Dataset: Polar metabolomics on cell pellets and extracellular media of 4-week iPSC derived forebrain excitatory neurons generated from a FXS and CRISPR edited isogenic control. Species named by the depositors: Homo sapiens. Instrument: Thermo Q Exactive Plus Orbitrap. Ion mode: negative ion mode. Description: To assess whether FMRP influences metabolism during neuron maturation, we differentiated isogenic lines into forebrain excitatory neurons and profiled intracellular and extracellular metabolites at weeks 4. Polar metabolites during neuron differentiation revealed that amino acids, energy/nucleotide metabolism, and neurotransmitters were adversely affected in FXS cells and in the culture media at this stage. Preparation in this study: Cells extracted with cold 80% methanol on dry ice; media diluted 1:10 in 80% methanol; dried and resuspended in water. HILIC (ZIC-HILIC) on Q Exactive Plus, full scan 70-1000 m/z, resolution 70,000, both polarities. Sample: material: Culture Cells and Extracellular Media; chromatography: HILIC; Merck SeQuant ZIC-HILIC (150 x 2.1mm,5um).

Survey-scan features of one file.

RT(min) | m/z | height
7.44 | 362.027 | 1.6e5
7.44 | 267.035 | 1.3e5
7.44 | 371.137 | 1.2e5
7.44 | 371.009 | 1.2e5
7.46 | 134.894 | 2.4e5
7.46 | 192.066 | 2.1e5
7.47 | 475.111 | 8.0e4
7.49 | 117.019 | 6.0e5
7.49 | 212.058 | 2.6e5
7.49 | 190.081 | 1.8e5
7.49 | 188.046 | 1.7e5
7.49 | 163.070 | 1.5e5
7.49 | 256.095 | 1.4e5
7.49 | 225.054 | 1.2e5
7.49 | 201.802 | 1.1e5
7.49 | 229.049 | 1.0e5
7.49 | 243.065 | 1.0e5
7.49 | 266.081 | 9.6e4
7.49 | 324.122 | 9.1e4
7.51 | 194.057 | 1.6e5
7.51 | 319.007 | 1.2e5
7.51 | 198.042 | 1.2e5
7.53 | 143.035 | 4.4e5
7.53 | 134.054 | 1.9e5
7.53 | 100.003 | 1.9e5
7.53 | 271.095 | 1.8e5
7.53 | 169.833 | 1.7e5
7.53 | 197.058 | 1.7e5
7.53 | 126.055 | 1.6e5
7.53 | 259.095 | 1.5e5
7.53 | 148.070 | 1.5e5
7.53 | 199.081 | 1.5e5
7.53 | 215.105 | 1.4e5
7.53 | 245.079 | 1.2e5
7.53 | 233.104 | 1.2e5
7.53 | 161.054 | 1.1e5
7.53 | 256.121 | 1.0e5
7.53 | 148.087 | 9.9e4
7.53 | 228.053 | 8.1e4
7.53 | 225.078 | 8.1e4
